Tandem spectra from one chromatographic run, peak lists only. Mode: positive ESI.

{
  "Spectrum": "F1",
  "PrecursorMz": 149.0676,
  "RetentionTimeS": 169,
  "data": [[77.0390,8],[105.0314,100],[106.0326,15],[117.0141,14],[121.9883,7],[122.0187,15],[129.9963,7],[135.1041,24]]
}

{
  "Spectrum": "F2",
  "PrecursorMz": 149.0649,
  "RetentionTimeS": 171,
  "data": [[105.0347,100],[106.0392,12],[118.0660,10],[121.0910,9],[128.0259,23],[134.0934,11],[135.1031,29]]
}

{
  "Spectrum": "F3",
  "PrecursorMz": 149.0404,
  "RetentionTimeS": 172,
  "data": [[105.0322,100],[106.0462,15],[108.9919,11],[121.9708,10],[122.0121,10],[126.9720,12],[135.1037,28]]
}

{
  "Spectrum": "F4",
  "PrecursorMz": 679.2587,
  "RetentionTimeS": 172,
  "data": [[337.1039,59],[338.1076,6],[365.1371,100],[366.1441,12],[367.1423,4]]
}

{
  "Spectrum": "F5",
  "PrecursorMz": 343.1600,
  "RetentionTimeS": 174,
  "data": [[105.0316,37],[163.0753,100],[164.0781,12],[288.2620,5]]
}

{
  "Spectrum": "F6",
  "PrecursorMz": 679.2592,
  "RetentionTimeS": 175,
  "data": [[337.1042,51],[338.1087,10],[365.1354,100],[366.1397,32]]
}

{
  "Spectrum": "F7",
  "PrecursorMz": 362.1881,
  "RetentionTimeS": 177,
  "data": [[105.0331,52],[163.0745,100],[164.0758,48],[190.9625,14],[195.2319,17],[228.9163,11],[249.0748,11],[263.8664,11],[274.9187,15],[276.9706,17],[278.0140,15],[290.9460,20],[301.1070,20],[306.3659,11],[310.8739,15],[318.2694,17],[329.9686,11],[348.9605,21],[362.1891,36]]
}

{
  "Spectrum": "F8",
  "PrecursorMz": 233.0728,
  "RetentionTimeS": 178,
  "data": [[105.0320,12],[129.0543,13],[134.0132,7],[137.1340,6],[138.0702,12],[139.1184,10],[179.0743,11],[180.9764,7],[193.1293,10],[193.9703,7],[194.2478,13],[195.9897,7],[197.0150,7],[204.9936,10],[206.9807,9],[209.0665,21],[211.9417,7],[213.0049,11],[215.0239,24],[218.0683,8],[231.1218,8],[233.0747,100]]
}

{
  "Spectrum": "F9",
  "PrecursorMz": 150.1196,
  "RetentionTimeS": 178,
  "data": [[77.0403,12],[105.0347,100],[106.0347,31],[123.9735,9],[128.0184,14],[135.1037,39],[136.1091,8],[139.0185,14],[147.0212,8]]
}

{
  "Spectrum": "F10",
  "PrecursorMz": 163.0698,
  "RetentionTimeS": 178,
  "data": [[84.9632,7],[98.9733,5],[105.0325,100],[119.0512,10],[130.0320,10],[132.9711,6],[135.9414,9],[137.0050,7],[139.9771,7],[163.0719,79]]
}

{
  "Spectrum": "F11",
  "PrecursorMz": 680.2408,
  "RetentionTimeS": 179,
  "data": [[337.1045,58],[338.1082,11],[339.1077,4],[365.1353,100],[366.1393,22]]
}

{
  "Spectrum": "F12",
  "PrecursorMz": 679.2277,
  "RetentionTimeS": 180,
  "data": [[337.1036,63],[338.1041,9],[365.0966,8],[365.1360,100],[366.1395,18],[367.1383,11]]
}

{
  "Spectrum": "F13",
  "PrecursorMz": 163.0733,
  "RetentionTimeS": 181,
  "data": [[105.0343,47],[132.9552,11],[139.9855,8],[148.0558,10],[149.0643,13],[153.0338,12],[156.9672,8],[157.0295,6],[160.0694,9],[163.0742,100]]
}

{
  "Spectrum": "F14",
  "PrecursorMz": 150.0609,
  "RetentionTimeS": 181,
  "data": [[105.0330,100],[106.0460,8],[118.0460,7],[132.0024,4],[135.1037,50],[147.0437,7],[150.0642,43]]
}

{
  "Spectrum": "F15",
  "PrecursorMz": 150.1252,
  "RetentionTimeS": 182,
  "data": [[105.0327,20],[106.0365,4],[122.0956,4],[134.0977,3],[135.1032,13],[136.1002,2],[150.1277,100]]
}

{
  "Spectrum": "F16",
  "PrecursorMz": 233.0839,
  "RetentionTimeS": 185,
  "data": [[99.9850,29],[105.0335,100],[132.9570,34],[170.9097,24],[178.9995,34],[188.9617,26],[193.0067,34],[194.9496,26],[197.0024,28],[209.9513,30],[210.9297,26],[215.0181,37],[229.9460,24]]
}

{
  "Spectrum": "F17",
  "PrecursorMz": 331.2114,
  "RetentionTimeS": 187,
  "data": [[105.0330,9],[106.0351,5],[147.0632,4],[149.0592,100],[150.0587,11],[331.2091,18]]
}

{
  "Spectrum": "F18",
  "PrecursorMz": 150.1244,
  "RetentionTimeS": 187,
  "data": [[81.0333,2],[105.0351,16],[109.9825,2],[122.0172,3],[133.0748,2],[134.0953,3],[135.1043,7],[136.1082,1],[146.0307,2],[150.1266,100]]
}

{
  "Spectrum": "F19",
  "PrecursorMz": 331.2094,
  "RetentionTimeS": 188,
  "data": [[105.0337,8],[149.0592,100],[150.0593,4],[329.1706,4],[329.2036,5],[331.2061,58]]
}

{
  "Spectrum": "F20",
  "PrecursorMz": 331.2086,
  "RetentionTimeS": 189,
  "data": [[105.0324,7],[149.0586,82],[150.0648,9],[329.1929,4],[331.2095,100]]
}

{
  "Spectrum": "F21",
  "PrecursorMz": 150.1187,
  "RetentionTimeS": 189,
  "data": [[105.0342,100],[106.0362,9],[118.0345,12],[120.0821,8],[123.0115,8],[133.9730,9],[134.0952,8],[135.1030,45],[136.1037,7]]
}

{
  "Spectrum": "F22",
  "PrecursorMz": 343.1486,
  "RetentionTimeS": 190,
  "data": [[105.0338,20],[163.0748,100],[164.0789,16],[292.0609,5],[331.2135,6]]
}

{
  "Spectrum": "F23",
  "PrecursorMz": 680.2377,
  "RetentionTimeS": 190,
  "data": [[337.1057,46],[338.1071,22],[339.1226,4],[365.1359,100],[366.1379,22]]
}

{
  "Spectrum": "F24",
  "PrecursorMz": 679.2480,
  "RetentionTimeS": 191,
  "data": [[337.1023,71],[338.1100,11],[365.1367,100],[366.1403,23],[367.1497,4]]
}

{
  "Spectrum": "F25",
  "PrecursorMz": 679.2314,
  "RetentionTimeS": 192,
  "data": [[337.1037,43],[338.1047,11],[365.1357,100],[366.1394,16]]
}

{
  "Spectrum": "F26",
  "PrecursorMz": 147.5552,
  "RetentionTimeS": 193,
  "data": [[105.0347,100],[142.0185,23]]
}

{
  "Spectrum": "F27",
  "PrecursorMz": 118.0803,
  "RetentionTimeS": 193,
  "data": [[99.0249,100],[113.9598,86]]
}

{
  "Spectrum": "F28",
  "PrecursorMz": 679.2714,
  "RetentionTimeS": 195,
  "data": [[337.1063,43],[338.1127,9],[365.1356,100],[366.1422,23],[367.1354,5]]
}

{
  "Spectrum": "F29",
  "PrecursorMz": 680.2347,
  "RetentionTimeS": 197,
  "data": [[337.1054,45],[338.1068,18],[339.1014,7],[365.1333,100],[366.1392,23]]
}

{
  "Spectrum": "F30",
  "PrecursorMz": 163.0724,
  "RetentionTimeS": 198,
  "data": [[84.9600,7],[95.0474,8],[105.0332,100],[107.0491,16],[116.9731,7],[117.9787,6],[127.0914,10],[135.9697,9],[139.9669,6],[140.0289,9],[142.0291,8],[149.0098,8],[149.1215,8]]
}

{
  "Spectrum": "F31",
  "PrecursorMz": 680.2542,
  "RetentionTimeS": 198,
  "data": [[337.0613,6],[337.1039,40],[338.1107,16],[365.1342,100],[366.1357,19],[367.1348,6]]
}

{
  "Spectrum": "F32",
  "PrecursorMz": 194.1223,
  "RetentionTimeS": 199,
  "data": [[97.9909,30],[116.9699,13],[118.9163,17],[135.0422,100],[136.0477,17],[142.9760,21],[159.0471,29],[164.0468,24],[170.9823,25],[177.1062,14],[186.0419,14],[189.9917,15]]
}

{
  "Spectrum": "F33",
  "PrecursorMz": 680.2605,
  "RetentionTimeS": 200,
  "data": [[337.1022,66],[338.1081,8],[339.1086,4],[365.1340,100],[366.1420,14]]
}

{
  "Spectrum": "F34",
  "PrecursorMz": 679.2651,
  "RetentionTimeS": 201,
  "data": [[337.1063,59],[338.1040,6],[365.1356,100],[366.1377,26],[367.1425,5]]
}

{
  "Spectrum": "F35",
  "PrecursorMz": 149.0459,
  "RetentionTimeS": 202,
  "data": [[95.0508,10],[105.0339,100],[106.0364,12],[122.0127,10],[135.1043,25],[140.9515,8]]
}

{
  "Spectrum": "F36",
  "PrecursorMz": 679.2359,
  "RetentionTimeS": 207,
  "data": [[337.1030,46],[338.1064,8],[365.1364,100],[366.1399,23]]
}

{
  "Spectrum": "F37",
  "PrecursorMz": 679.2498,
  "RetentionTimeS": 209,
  "data": [[337.0698,12],[337.1060,73],[338.1077,11],[365.0842,7],[365.1354,100],[366.1394,30]]
}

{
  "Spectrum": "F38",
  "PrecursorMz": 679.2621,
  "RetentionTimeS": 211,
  "data": [[337.1036,62],[338.1068,11],[365.1351,100],[366.1389,26]]
}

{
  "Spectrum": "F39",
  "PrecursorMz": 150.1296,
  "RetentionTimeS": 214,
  "data": [[105.0348,12],[106.0377,5],[122.0926,2],[132.0025,3],[135.0724,2],[135.1040,16],[147.9046,2],[150.1282,100]]
}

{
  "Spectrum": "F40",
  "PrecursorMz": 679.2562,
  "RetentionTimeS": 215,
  "data": [[337.1020,38],[338.1086,11],[365.1349,100],[366.1374,28],[367.1347,5]]
}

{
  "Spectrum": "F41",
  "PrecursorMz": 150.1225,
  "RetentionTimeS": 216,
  "data": [[87.0077,9],[105.0323,100],[106.9738,17],[127.0313,16],[128.0236,14],[134.0780,15],[135.1048,82],[136.1101,23],[140.0611,18],[146.0218,17]]
}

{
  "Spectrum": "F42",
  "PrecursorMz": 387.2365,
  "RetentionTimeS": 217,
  "data": [[105.0300,6],[193.0608,5],[200.0587,8],[207.0291,7],[285.0573,9],[286.9875,6],[313.0595,6],[314.8817,8],[325.2336,6],[342.9240,5],[371.2856,6],[385.1519,8],[387.2333,100]]
}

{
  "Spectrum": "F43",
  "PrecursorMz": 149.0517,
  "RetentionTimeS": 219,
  "data": [[77.0374,6],[105.0337,100],[106.0447,10],[130.0113,7],[131.9504,7],[132.0030,5],[134.0970,5],[135.1019,31],[138.9926,9],[147.0551,9]]
}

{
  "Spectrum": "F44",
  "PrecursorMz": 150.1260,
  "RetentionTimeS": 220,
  "data": [[77.0366,1],[91.0392,2],[105.0324,11],[106.0340,2],[110.0088,2],[121.1058,1],[122.0194,1],[122.0974,2],[128.0082,2],[132.1056,1],[134.8983,1],[135.1052,8],[136.1108,1],[140.9282,1],[150.1259,100]]
}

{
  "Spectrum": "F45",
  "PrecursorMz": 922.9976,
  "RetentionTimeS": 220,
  "data": [[175.9869,8],[185.9432,8],[247.9289,35],[250.9098,15],[256.9615,18],[317.9345,12],[319.9367,20],[321.9225,18],[337.1086,15],[338.1049,8],[431.9392,9],[433.9439,9],[451.9569,8],[453.9476,20],[545.9557,12],[563.9747,9],[565.9573,48],[657.9763,8],[677.9720,56],[678.9695,11],[789.9884,100],[790.9888,22]]
}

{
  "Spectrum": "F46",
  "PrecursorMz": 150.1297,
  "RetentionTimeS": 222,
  "data": [[105.0100,4],[105.0327,25],[106.0260,2],[106.0384,2],[118.0352,4],[121.0397,2],[126.9737,2],[134.0987,2],[135.1050,15],[140.0589,3],[150.1270,100]]
}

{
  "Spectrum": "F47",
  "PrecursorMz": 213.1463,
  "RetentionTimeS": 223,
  "data": [[105.0287,6],[120.9488,6],[130.0856,14],[131.0884,5],[134.1792,7],[143.9989,7],[149.9317,6],[150.0591,8],[152.9285,5],[154.0545,9],[155.1078,8],[163.0079,9],[170.9818,7],[172.9555,10],[179.9949,6],[189.0038,9],[197.1505,5],[207.9389,7],[211.0058,7],[213.1432,100]]
}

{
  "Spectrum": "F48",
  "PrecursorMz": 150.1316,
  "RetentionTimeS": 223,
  "data": [[81.0468,17],[95.0498,8],[105.0317,33],[116.9594,8],[122.0131,13],[131.9293,10],[134.0931,21],[135.1031,100],[140.9487,8]]
}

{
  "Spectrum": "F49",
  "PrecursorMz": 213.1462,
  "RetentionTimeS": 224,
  "data": [[84.9610,6],[121.0313,5],[125.9865,11],[130.0824,11],[143.9982,5],[149.0545,7],[150.0605,6],[154.9980,8],[165.1047,5],[170.9465,6],[172.9285,5],[177.0075,4],[182.0018,6],[205.0431,12],[207.0556,6],[211.1416,14],[213.1454,100]]
}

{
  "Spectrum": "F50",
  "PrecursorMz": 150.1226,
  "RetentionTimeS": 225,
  "data": [[90.0618,14],[104.8556,11],[105.0318,100],[105.0977,16],[106.0376,36],[107.0748,12],[122.0023,11],[133.0061,15],[134.1021,15],[135.1044,40],[136.1065,11]]
}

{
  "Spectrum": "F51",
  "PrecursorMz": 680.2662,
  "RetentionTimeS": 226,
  "data": [[337.1040,58],[338.1121,8],[365.1337,100],[366.1382,22],[367.1474,5]]
}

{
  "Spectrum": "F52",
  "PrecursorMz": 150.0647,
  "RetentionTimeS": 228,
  "data": [[105.0333,100],[106.0373,10],[107.0366,14],[120.0754,11],[122.0213,30],[134.0963,28],[135.1024,68],[140.9491,11],[150.0630,65]]
}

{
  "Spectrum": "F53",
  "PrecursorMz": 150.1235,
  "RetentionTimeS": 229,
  "data": [[98.9974,1],[99.0718,2],[105.0339,14],[106.0375,1],[107.0710,2],[128.9852,3],[135.1044,13],[148.1108,3],[150.1265,100]]
}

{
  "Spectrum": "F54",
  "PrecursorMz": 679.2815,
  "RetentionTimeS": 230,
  "data": [[337.1034,76],[338.1131,13],[365.0890,6],[365.1367,100],[366.1386,17],[367.1358,11],[551.1223,5]]
}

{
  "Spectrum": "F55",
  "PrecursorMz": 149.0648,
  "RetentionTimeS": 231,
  "data": [[99.0071,8],[105.0320,100],[106.0231,7],[122.0190,9],[130.0110,6],[134.0932,7],[135.1027,8],[139.1200,9],[146.0396,7]]
}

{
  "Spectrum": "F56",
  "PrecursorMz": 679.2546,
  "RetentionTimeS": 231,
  "data": [[337.1042,46],[338.1055,11],[365.1363,100],[366.1425,23]]
}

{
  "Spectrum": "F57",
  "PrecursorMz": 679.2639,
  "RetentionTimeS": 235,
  "data": [[336.9962,5],[337.0689,9],[337.1033,54],[338.1037,12],[365.0919,7],[365.1342,100],[366.0938,4],[366.1403,30]]
}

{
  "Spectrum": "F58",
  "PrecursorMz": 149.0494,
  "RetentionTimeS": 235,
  "data": [[77.0410,23],[105.0321,100],[116.9856,10],[118.0662,7],[130.0050,7],[133.0171,8],[134.0951,14],[135.1066,80]]
}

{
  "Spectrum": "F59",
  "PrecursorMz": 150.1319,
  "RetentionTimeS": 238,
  "data": [[105.0340,100],[106.0366,17],[107.0406,13],[118.0159,16],[131.9868,10],[132.0041,8],[134.0967,11],[135.1027,98]]
}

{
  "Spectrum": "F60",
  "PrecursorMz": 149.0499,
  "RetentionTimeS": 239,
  "data": [[77.0344,11],[105.0339,100],[106.0390,9],[122.1038,9],[126.9227,6],[130.0511,8],[130.0803,9],[134.0970,28],[135.0996,15]]
}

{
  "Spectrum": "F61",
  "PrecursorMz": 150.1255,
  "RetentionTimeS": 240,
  "data": [[105.0326,8],[116.0220,1],[134.0993,4],[135.0523,2],[135.1038,11],[136.0063,1],[136.1045,2],[146.0262,1],[147.0530,2],[150.1270,100]]
}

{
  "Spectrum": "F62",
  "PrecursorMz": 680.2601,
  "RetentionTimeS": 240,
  "data": [[337.1049,52],[338.1072,9],[339.1130,4],[365.1352,100],[366.1437,16],[367.1554,4]]
}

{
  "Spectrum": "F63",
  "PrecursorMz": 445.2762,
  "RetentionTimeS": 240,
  "data": [[163.0729,4],[203.0272,4],[253.1598,7],[256.9437,4],[264.9075,4],[292.9059,5],[302.8685,7],[306.9194,6],[337.0986,4],[339.1222,4],[354.8172,4],[388.2224,6],[396.8867,5],[398.0160,4],[400.9090,5],[401.0244,7],[412.9149,6],[423.9956,6],[442.2986,5],[442.9814,4],[443.2722,5],[445.2760,100]]
}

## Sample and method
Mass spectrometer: maXis
This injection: run type: blank
Project: Danone fermentation study
Tags: fecal, fermentation, fermented foods
